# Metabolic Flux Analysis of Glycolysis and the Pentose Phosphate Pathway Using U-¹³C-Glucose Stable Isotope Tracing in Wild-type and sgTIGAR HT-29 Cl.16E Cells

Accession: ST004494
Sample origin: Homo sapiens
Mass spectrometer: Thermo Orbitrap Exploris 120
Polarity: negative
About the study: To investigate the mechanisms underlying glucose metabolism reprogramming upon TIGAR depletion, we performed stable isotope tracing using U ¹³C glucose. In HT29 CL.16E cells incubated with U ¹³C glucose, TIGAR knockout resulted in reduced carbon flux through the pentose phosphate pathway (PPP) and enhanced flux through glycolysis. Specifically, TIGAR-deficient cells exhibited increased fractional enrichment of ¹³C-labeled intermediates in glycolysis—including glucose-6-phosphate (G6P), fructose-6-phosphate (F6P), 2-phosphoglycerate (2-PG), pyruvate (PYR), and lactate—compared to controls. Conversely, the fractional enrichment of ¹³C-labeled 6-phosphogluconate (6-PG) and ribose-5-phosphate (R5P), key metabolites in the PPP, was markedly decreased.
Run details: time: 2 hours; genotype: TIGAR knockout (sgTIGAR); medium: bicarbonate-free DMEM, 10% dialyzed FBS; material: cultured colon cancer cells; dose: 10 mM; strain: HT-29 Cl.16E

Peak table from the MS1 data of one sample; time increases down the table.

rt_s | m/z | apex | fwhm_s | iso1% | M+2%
31 | 237.1860 | 5.4e5 | 2 | 16 | -
31 | 281.1759 | 3.8e5 | 2 | - | -
31 | 85.9996 | 2.8e5 | 10 | - | -
31 | 281.1184 | 2.8e5 | 2 | - | -
31 | 373.1041 | 2.7e5 | 3 | - | -
31 | 213.1496 | 1.5e6 | 4 | 14 | -
31 | 251.1262 | 3.4e5 | 2 | - | -
31 | 181.1234 | 1.3e6 | 4 | 11 | -
31 | 554.3094 | 6.1e5 | 4 | 22 | -
31 | 257.1759 | 3.9e5 | 4 | 18 | -
31 | 610.2763 | 2.9e5 | 4 | - | -
31 | 191.0714 | 1.9e5 | 4 | - | -
31 | 167.0201 | 1.9e5 | 1 | - | -
32 | 72.9931 | 5.0e5 | 2 | - | -
32 | 172.0404 | 3.8e5 | 1 | - | -
32 | 147.0816 | 3.6e5 | 2 | - | -
32 | 588.2921 | 1.9e5 | 4 | - | -
32 | 637.2504 | 1.7e5 | 3 | - | -
32 | 269.1395 | 1.9e6 | 2 | 16 | -
32 | 191.1078 | 7.8e5 | 2 | - | -
32 | 225.1496 | 6.8e5 | 4 | - | -
32 | 297.1133 | 3.7e5 | 1 | - | -
32 | 244.1377 | 3.1e5 | 2 | - | -
32 | 219.0663 | 3.1e5 | 1 | - | -
32 | 203.0020 | 2.5e5 | 1 | - | -
32 | 613.2507 | 2.2e5 | 4 | - | -
32 | 289.1657 | 1.8e5 | 1 | - | -
32 | 225.1107 | 6.7e5 | 1 | - | -
32 | 285.2072 | 5.2e5 | 3 | - | -
32 | 270.2075 | 4.8e5 | 2 | - | -
32 | 557.2992 | 2.0e5 | 4 | - | -
32 | 843.5392 | 1.7e5 | 3 | - | -
32 | 201.1496 | 8.2e5 | 2 | 15 | -
32 | 300.0878 | 4.4e5 | 1 | - | -
32 | 73.0295 | 4.3e5 | 31 | - | -
32 | 909.5502 | 3.5e5 | 3 | - | -
32 | 359.0884 | 3.2e5 | 3 | - | -
32 | 608.2606 | 2.9e5 | 3 | - | -
32 | 273.1343 | 2.8e5 | 3 | - | -
32 | 810.5306 | 2.6e5 | 4 | 39 | -
32 | 608.3927 | 2.3e5 | 4 | - | -
32 | 634.2763 | 2.3e5 | 4 | - | -
32 | 226.0180 | 2.2e5 | 1 | - | -
32 | 611.2352 | 2.1e5 | 3 | - | -
33 | 885.5502 | 9.6e5 | 3 | 56 | -
33 | 530.2891 | 9.1e5 | 4 | 32 | -
33 | 883.5346 | 7.2e5 | 3 | 58 | -
33 | 538.3515 | 6.1e5 | 3 | - | -
33 | 129.0558 | 5.5e5 | 2 | - | -
33 | 881.5187 | 5.5e5 | 3 | 53 | -
33 | 857.5187 | 5.4e5 | 2 | 50 | -
33 | 201.1133 | 3.8e5 | 1 | - | -
33 | 215.1653 | 3.5e5 | 4 | - | -
33 | 267.1027 | 3.1e5 | 1 | - | -
33 | 492.2732 | 3.0e5 | 3 | - | -
33 | 125.0972 | 2.7e5 | 2 | - | -
33 | 367.1551 | 2.6e5 | 2 | - | -
33 | 585.3527 | 2.1e5 | 3 | - | -
33 | 758.4978 | 1.9e6 | 2 | 42 | -
33 | 807.5031 | 1.3e6 | 2 | 67 | 22
33 | 732.4822 | 1.3e6 | 2 | 33 | -
33 | 861.5501 | 1.0e6 | 2 | 58 | -
33 | 628.3624 | 1.0e6 | 2 | 35 | -
33 | 504.2733 | 9.4e5 | 3 | 23 | -
33 | 134.8947 | 8.8e5 | 3 | - | -
33 | 297.1344 | 7.0e5 | 1 | - | -
33 | 492.3460 | 6.2e5 | 4 | 28 | -
33 | 335.1477 | 6.0e5 | 1 | - | -
33 | 508.3410 | 5.8e5 | 3 | 33 | -
33 | 167.1078 | 4.8e5 | 3 | - | -
33 | 568.3987 | 4.5e5 | 2 | 36 | -
33 | 784.5137 | 4.0e5 | 2 | 48 | -
33 | 509.2883 | 4.0e5 | 2 | - | -
33 | 859.5344 | 3.7e5 | 2 | 61 | -
33 | 502.2577 | 3.1e5 | 2 | - | -
33 | 136.8917 | 3.0e5 | 3 | - | -
33 | 256.1918 | 3.0e5 | 1 | - | -
33 | 345.1553 | 2.6e5 | 1 | - | -
33 | 855.5025 | 2.4e5 | 2 | 64 | -
33 | 338.1223 | 2.2e5 | 1 | - | -
33 | 351.2176 | 1.8e5 | 2 | - | -
33 | 780.4795 | 1.8e5 | 3 | - | -
33 | 833.5186 | 1.3e6 | 2 | 59 | -
33 | 211.1340 | 1.2e6 | 3 | 13 | -
33 | 602.3464 | 1.2e6 | 2 | 33 | -
33 | 626.3464 | 1.2e6 | 2 | 36 | -
33 | 506.3250 | 9.2e5 | 2 | 41 | -
33 | 568.3622 | 8.0e5 | 2 | 34 | -
33 | 163.0612 | 7.5e5 | 1 | - | -
33 | 578.3465 | 7.4e5 | 2 | 45 | -
33 | 604.3625 | 7.0e5 | 2 | 31 | -
33 | 243.1602 | 6.7e5 | 2 | - | -
33 | 566.3828 | 6.5e5 | 2 | 28 | -
33 | 198.0772 | 6.4e5 | 1 | - | -
33 | 600.3309 | 5.3e5 | 2 | 34 | -
33 | 566.3463 | 5.3e5 | 2 | 39 | -
33 | 540.3306 | 5.2e5 | 2 | 22 | -
33 | 563.3467 | 5.1e5 | 2 | 26 | -
33 | 287.2228 | 5.1e5 | 1 | - | -
33 | 227.1289 | 4.8e5 | 1 | - | -
33 | 141.0922 | 4.8e5 | 1 | - | -
33 | 557.3206 | 4.6e5 | 2 | - | -
33 | 255.1602 | 4.5e5 | 2 | - | -
33 | 249.0322 | 4.4e5 | 1 | - | -
33 | 662.3651 | 3.5e5 | 3 | - | -
33 | 583.3351 | 3.3e5 | 2 | - | -
33 | 565.3620 | 3.2e5 | 2 | - | -
33 | 183.1027 | 3.1e5 | 1 | - | -
33 | 805.4869 | 2.8e5 | 2 | 69 | -
33 | 910.5533 | 2.6e5 | 3 | 80 | -
33 | 664.3814 | 2.5e5 | 3 | - | -
33 | 120.0316 | 2.4e5 | 46 | - | -
33 | 530.3022 | 2.3e5 | 2 | - | -
33 | 779.4714 | 2.2e5 | 2 | - | -
33 | 782.4977 | 2.0e5 | 4 | 57 | -
33 | 466.3305 | 1.9e5 | 2 | - | -
33 | 772.5125 | 1.9e5 | 2 | - | -
33 | 576.3304 | 1.8e5 | 2 | - | -
33 | 516.2450 | 1.7e5 | 1 | - | -
33 | 526.2943 | 1.9e6 | 1 | 29 | -
33 | 172.9914 | 1.9e6 | 1 | - | -
33 | 526.3146 | 1.5e6 | 2 | 25 | 13
33 | 193.0904 | 1.5e6 | 1 | - | -
33 | 540.3671 | 1.2e6 | 2 | 27 | -
33 | 221.0819 | 1.2e6 | 1 | - | -
33 | 452.2783 | 1.1e6 | 2 | 23 | -
33 | 285.1262 | 1.1e6 | 1 | - | -
33 | 229.1445 | 1.1e6 | 1 | - | -
33 | 537.3312 | 8.0e5 | 2 | 24 | -
33 | 365.1176 | 7.7e5 | 1 | - | -
33 | 462.2990 | 7.2e5 | 1 | 26 | -
33 | 241.1446 | 6.8e5 | 1 | - | -
33 | 502.2943 | 6.7e5 | 2 | 38 | -
33 | 197.1183 | 6.7e5 | 2 | - | -
33 | 339.0407 | 6.3e5 | 1 | - | -
33 | 287.1400 | 6.1e5 | 1 | - | -
33 | 514.3245 | 6.0e5 | 1 | 17 | -
33 | 713.3968 | 5.7e5 | 2 | 45 | -
33 | 401.0878 | 5.5e5 | 1 | - | -
33 | 129.0921 | 5.5e5 | 1 | - | -
33 | 636.3495 | 5.0e5 | 2 | 36 | -
33 | 450.2991 | 4.8e5 | 1 | - | -
33 | 205.0506 | 4.7e5 | 1 | - | -
33 | 165.0557 | 4.5e5 | 1 | - | -
33 | 639.3960 | 4.3e5 | 2 | 33 | -
33 | 387.2120 | 4.0e5 | 1 | - | -
33 | 450.2069 | 3.7e5 | 1 | - | -
33 | 702.3919 | 3.2e5 | 2 | - | -
33 | 444.1877 | 3.2e5 | 1 | - | -
33 | 255.1027 | 3.2e5 | 1 | - | -
33 | 513.2028 | 3.1e5 | 1 | - | -
33 | 711.3813 | 3.0e5 | 1 | - | -
33 | 341.0378 | 2.8e5 | 1 | - | -
33 | 483.1697 | 2.7e5 | 1 | - | -
33 | 251.1077 | 2.6e5 | 1 | - | -
33 | 653.3760 | 2.4e5 | 2 | - | -
33 | 257.1395 | 2.4e5 | 9 | - | -
33 | 213.1133 | 2.4e5 | 2 | - | -
33 | 435.2516 | 2.3e5 | 2 | - | -
33 | 288.1276 | 2.3e5 | 1 | - | -
33 | 678.3990 | 2.2e5 | 2 | - | -
33 | 239.1290 | 2.2e5 | 2 | - | -
33 | 535.3151 | 2.1e5 | 1 | - | -
33 | 149.0608 | 2.0e5 | 1 | - | -
33 | 345.2282 | 1.9e5 | 1 | - | -
33 | 271.1552 | 1.9e5 | 2 | - | -
33 | 753.4196 | 1.8e5 | 1 | - | -
33 | 634.3340 | 1.8e5 | 2 | - | -
34 | 450.2626 | 1.7e6 | 2 | 20 | -
34 | 134.0472 | 1.4e6 | 1 | 12 | -
34 | 173.1183 | 1.3e6 | 2 | - | -
34 | 498.2891 | 1.1e6 | 2 | 33 | -
34 | 270.1170 | 1.0e6 | 1 | - | -
34 | 699.4171 | 8.8e5 | 2 | 41 | -
34 | 476.2783 | 8.6e5 | 1 | - | -
34 | 163.0765 | 5.6e5 | 1 | - | -
34 | 777.4494 | 5.6e5 | 2 | 44 | -
34 | 296.0823 | 5.2e5 | 1 | - | -
34 | 282.9822 | 3.4e5 | 1 | - | -
34 | 215.1289 | 2.4e5 | 2 | - | -
34 | 248.0801 | 1.9e5 | 1 | - | -
34 | 725.3885 | 1.9e5 | 1 | - | -
34 | 740.4928 | 1.7e5 | 2 | - | -
34 | 289.1017 | 1.6e6 | 2 | 17 | -
34 | 188.0386 | 1.2e6 | 1 | 14 | -
34 | 74.0070 | 1.2e6 | 2 | - | -
34 | 333.0915 | 1.0e6 | 1 | - | -
34 | 751.4338 | 5.2e5 | 3 | 42 | -
34 | 560.2970 | 2.3e5 | 2 | - | -
34 | 166.0146 | 1.8e5 | 2 | - | -
34 | 418.0691 | 1.5e6 | 2 | 19 | -
34 | 415.0946 | 4.5e5 | 2 | - | -
34 | 171.0598 | 2.7e5 | 1 | - | -
34 | 749.4180 | 1.9e5 | 3 | - | -
35 | 171.1027 | 6.3e5 | 10 | - | -
35 | 201.0255 | 4.9e5 | 8 | - | -
35 | 232.9754 | 2.0e5 | 5 | - | -
36 | 112.9856 | 1.7e6 | 2 | 3 | -
36 | 188.9863 | 3.8e5 | 2 | - | -
37 | 154.9474 | 2.3e5 | 26 | - | -
38 | 168.9894 | 6.0e5 | 3 | - | -
39 | 168.9894 | 5.3e5 | 3 | - | -
41 | 158.9391 | 1.7e5 | 64 | - | -
43 | 168.9894 | 5.2e5 | 2 | 6 | -
43 | 207.0121 | 3.8e5 | 9 | 16 | -
43 | 160.9355 | 2.0e5 | 55 | - | -
46 | 168.9894 | 5.6e5 | 4 | - | -
46 | 133.0659 | 2.0e5 | 4 | - | -
46 | 115.0765 | 2.5e5 | 7 | - | -
48 | 223.0284 | 1.5e6 | 5 | - | -
48 | 168.9894 | 5.3e5 | 4 | - | -
49 | 171.1027 | 5.7e5 | 6 | - | -
49 | 171.1027 | 5.7e5 | 2 | - | -
50 | 182.0459 | 3.4e5 | 6 | 13 | -
50 | 111.0200 | 2.7e5 | 4 | - | -
51 | 371.0594 | 3.8e5 | 13 | 21 | -
51 | 159.1027 | 2.1e5 | 11 | - | -
52 | 149.0608 | 3.4e5 | 8 | 13 | -
52 | 214.0333 | 4.4e5 | 7 | 8 | -
53 | 211.0588 | 3.0e5 | 7 | 11 | -
54 | 130.0591 | 1.7e5 | 8 | - | -
54 | 254.0759 | 1.7e5 | 9 | - | -
55 | 80.9652 | 3.0e5 | 3 | - | -
55 | 165.0782 | 2.4e5 | 6 | - | -
55 | 168.9894 | 5.4e5 | 5 | - | -
56 | 150.0561 | 1.6e6 | 1 | - | -
56 | 169.0982 | 1.7e5 | 8 | - | -
57 | 142.0874 | 3.8e5 | 9 | - | -
57 | 171.1027 | 3.4e5 | 4 | - | -
58 | 119.9470 | 4.1e5 | 36 | - | -
58 | 166.0510 | 1.7e6 | 5 | 10 | -
58 | 138.0561 | 3.5e5 | 5 | 8 | -
59 | 122.0612 | 3.9e5 | 5 | 9 | -
59 | 129.0558 | 6.0e5 | 2 | - | -
59 | 169.0700 | 4.7e5 | 6 | - | -
59 | 168.9894 | 5.5e5 | 5 | - | -
59 | 112.0517 | 3.6e5 | 7 | - | -
60 | 143.9915 | 3.7e5 | 30 | - | -
60 | 73.0295 | 2.8e5 | 10 | - | -
61 | 116.9286 | 7.1e5 | 39 | - | -
61 | 126.9051 | 1.7e5 | 12 | - | -
64 | 223.0284 | 1.5e6 | 68 | - | -
64 | 139.0765 | 6.5e5 | 1 | - | -
65 | 101.0608 | 5.2e5 | 7 | - | -
65 | 375.0308 | 7.7e5 | 10 | - | -
65 | 168.9894 | 5.3e5 | 3 | - | -
65 | 157.0870 | 3.3e5 | 14 | 11 | -
65 | 139.0765 | 8.4e5 | 2 | 10 | -
65 | 268.0439 | 6.1e5 | 5 | 10 | -
65 | 457.0340 | 2.6e5 | 10 | - | -
65 | 290.0258 | 2.1e5 | 5 | - | -
66 | 438.0265 | 4.3e5 | 10 | 21 | 5
66 | 143.9915 | 3.6e5 | 7 | - | -
66 | 287.0513 | 3.1e5 | 5 | 15 | -
66 | 145.0870 | 2.0e5 | 5 | - | -
66 | 135.0452 | 2.6e5 | 7 | 13 | -
67 | 85.0043 | 2.1e5 | 2 | - | -
67 | 376.0342 | 1.8e5 | 10 | 13 | -
67 | 112.0517 | 3.9e5 | 7 | - | -
67 | 168.9894 | 5.3e5 | 4 | - | -
67 | 157.0870 | 2.8e5 | 9 | - | -
70 | 168.9894 | 5.4e5 | 3 | - | -
70 | 115.0401 | 2.7e5 | 6 | - | -
71 | 116.9286 | 6.6e5 | 25 | - | -
72 | 128.0717 | 2.0e5 | 7 | 8 | -
74 | 134.0473 | 1.1e6 | 6 | 14 | 3
75 | 82.9541 | 1.8e5 | 2 | - | -
75 | 73.0295 | 2.5e5 | 4 | - | -
75 | 266.0895 | 3.9e5 | 7 | 15 | -
75 | 302.0662 | 2.0e5 | 6 | 16 | 33
78 | 73.0295 | 2.4e5 | 2 | - | -
78 | 248.0234 | 2.2e5 | 4 | 11 | -
78 | 85.0043 | 3.1e5 | 12 | - | -
79 | 168.9894 | 4.8e5 | 3 | - | -
79 | 119.9470 | 4.2e5 | 12 | - | -
79 | 73.0295 | 2.4e5 | 2 | - | -
79 | 112.0517 | 3.0e5 | 2 | 5 | -
79 | 116.9725 | 1.8e5 | 27 | - | -
80 | 143.9915 | 4.0e5 | 4 | - | -
80 | 112.0517 | 3.2e5 | 4 | - | -
80 | 134.0472 | 2.1e5 | 5 | - | -
81 | 73.0295 | 2.3e5 | 2 | - | -
81 | 211.8826 | 3.6e5 | 2 | - | -
82 | 168.9894 | 4.7e5 | 3 | - | -
82 | 522.2838 | 3.7e5 | 46 | - | -
83 | 143.9915 | 3.7e5 | 1 | - | -
84 | 73.0295 | 2.3e5 | 2 | 6 | -
84 | 279.0390 | 2.2e5 | 5 | 12 | 35
85 | 243.0623 | 9.8e5 | 5 | 10 | -
85 | 73.0295 | 2.3e5 | 2 | - | -
85 | 599.3210 | 2.0e5 | 40 | - | -
86 | 598.3081 | 1.9e5 | 32 | - | -
87 | 143.9915 | 3.9e5 | 6 | - | -
87 | 101.0608 | 2.2e5 | 3 | - | -
87 | 85.0043 | 3.7e5 | 3 | - | -
88 | 143.9915 | 3.9e5 | 3 | - | -
88 | 387.0262 | 2.1e5 | 60 | - | -
88 | 597.3046 | 5.9e5 | 39 | - | -
88 | 192.0666 | 2.3e5 | 3 | - | -
88 | 121.0295 | 9.5e5 | 5 | 9 | -
88 | 112.0517 | 8.4e5 | 6 | - | -
88 | 126.9051 | 1.7e5 | 5 | - | -
89 | 305.0231 | 3.4e5 | 60 | - | -
89 | 223.0202 | 2.4e5 | 60 | - | -
90 | 168.9893 | 4.7e5 | 2 | - | -
90 | 143.9915 | 3.9e5 | 1 | - | -
91 | 101.0608 | 6.9e5 | 3 | - | -
92 | 143.9915 | 4.2e5 | 2 | - | -
92 | 192.0666 | 2.3e5 | 5 | - | -
92 | 131.0714 | 1.8e5 | 5 | - | -
93 | 195.0874 | 8.5e5 | 4 | 10 | -
93 | 234.9915 | 3.4e5 | 4 | 6 | -
93 | 126.9051 | 1.8e5 | 4 | - | -
93 | 135.0663 | 2.3e5 | 4 | - | -
93 | 168.9894 | 4.5e5 | 2 | - | -
93 | 183.0639 | 2.0e5 | 3 | - | -
94 | 209.0456 | 2.1e5 | 4 | - | -
94 | 101.0608 | 1.4e6 | 3 | - | -
94 | 143.9915 | 4.3e5 | 2 | - | -
95 | 161.9136 | 4.9e5 | 1 | - | -
95 | 171.8854 | 3.2e5 | 2 | - | -
95 | 152.9114 | 1.5e6 | 2 | - | -
95 | 101.0608 | 1.5e6 | 6 | - | -
95 | 901.9940 | 5.8e5 | 4 | - | -
95 | 115.9207 | 5.4e5 | 1 | - | -
95 | 927.7379 | 1.9e5 | 4 | - | -
96 | 732.0390 | 9.4e5 | 4 | - | -
96 | 656.8314 | 7.4e5 | 4 | - | -
96 | 168.9893 | 6.2e5 | 3 | - | -
96 | 502.8503 | 5.9e5 | 4 | - | -
96 | 977.2014 | 2.3e5 | 4 | - | -
96 | 202.0788 | 1.1e6 | 4 | 13 | -
96 | 647.0613 | 1.0e6 | 4 | 16 | -
96 | 112.0517 | 6.4e5 | 4 | - | -
96 | 672.8055 | 5.8e5 | 4 | - | -
96 | 203.0866 | 5.1e5 | 4 | - | -
96 | 106.9185 | 4.9e5 | 4 | - | -
96 | 240.9021 | 4.3e5 | 3 | - | -
96 | 241.8990 | 3.9e5 | 3 | - | -
96 | 213.9165 | 2.5e5 | 3 | - | -
96 | 120.0316 | 2.2e5 | 27 | - | -
96 | 370.1467 | 2.0e5 | 4 | - | -
96 | 213.9508 | 1.9e5 | 3 | - | -
96 | 722.2688 | 1.9e5 | 4 | - | -
96 | 231.9435 | 1.7e6 | 3 | - | -
96 | 247.8923 | 1.4e6 | 3 | 7 | 28
96 | 817.0165 | 9.0e5 | 4 | 15 | -
96 | 197.9064 | 6.4e5 | 3 | 11 | 53
96 | 748.0129 | 5.5e5 | 4 | 17 | -
96 | 417.8726 | 5.0e5 | 4 | - | -
96 | 842.7604 | 3.1e5 | 4 | - | -
96 | 892.2239 | 3.0e5 | 4 | - | -
96 | 136.8917 | 2.7e5 | 4 | - | -
96 | 247.8985 | 2.4e5 | 3 | - | -
97 | 152.9114 | 1.4e6 | 2 | - | -
97 | 225.9266 | 1.1e6 | 4 | - | -
97 | 134.8947 | 8.3e5 | 4 | - | -
97 | 115.9207 | 6.6e5 | 2 | - | -
97 | 757.7829 | 4.5e5 | 4 | - | -
97 | 195.9060 | 4.0e5 | 3 | - | -
97 | 562.0838 | 3.9e5 | 4 | - | -
97 | 807.2465 | 2.4e5 | 4 | 40 | -
97 | 162.9138 | 2.1e5 | 2 | - | -
97 | 832.9905 | 5.6e5 | 4 | 17 | 12
97 | 307.1510 | 2.1e5 | 4 | - | -
97 | 578.0577 | 1.9e5 | 4 | - | -
97 | 773.7569 | 1.8e5 | 4 | - | -
97 | 401.8986 | 1.7e6 | 4 | - | -
97 | 571.8539 | 1.2e6 | 4 | - | -
97 | 316.9211 | 8.5e5 | 4 | - | -
97 | 587.8278 | 6.7e5 | 4 | - | -
97 | 741.8090 | 5.1e5 | 4 | - | -
97 | 917.9678 | 4.5e5 | 4 | - | -
97 | 663.0353 | 4.2e5 | 4 | - | -
97 | 1002.9453 | 3.3e5 | 4 | - | -
97 | 129.0194 | 1.7e5 | 4 | - | -
97 | 486.8763 | 1.3e6 | 4 | - | -
97 | 986.9713 | 3.1e5 | 4 | - | -
97 | 826.7867 | 2.7e5 | 4 | - | -
97 | 688.7791 | 2.6e5 | 4 | - | -
97 | 603.8016 | 1.7e5 | 4 | - | -
98 | 231.9435 | 1.7e6 | 2 | - | -
98 | 85.0295 | 2.6e5 | 4 | - | -
98 | 208.1190 | 2.6e5 | 4 | 15 | -
98 | 334.9780 | 5.4e5 | 2 | 11 | 42
98 | 85.0043 | 2.9e5 | 14 | - | -
98 | 73.0295 | 2.6e5 | 39 | - | -
98 | 153.0669 | 2.1e5 | 1 | - | -
98 | 171.8853 | 3.6e5 | 2 | - | -
98 | 217.8782 | 1.9e5 | 2 | - | -
98 | 128.0354 | 1.7e5 | 17 | - | -
99 | 143.9914 | 3.5e5 | 2 | - | -
99 | 158.0823 | 2.0e5 | 4 | - | -
100 | 153.0670 | 5.3e5 | 2 | 10 | -
101 | 238.0446 | 5.6e5 | 5 | - | -
101 | 143.9915 | 3.9e5 | 4 | - | -
101 | 119.9470 | 2.9e5 | 3 | - | -
101 | 235.0700 | 4.8e5 | 5 | 12 | 21
102 | 116.9286 | 4.7e5 | 18 | - | -
102 | 158.0823 | 2.4e5 | 5 | - | -
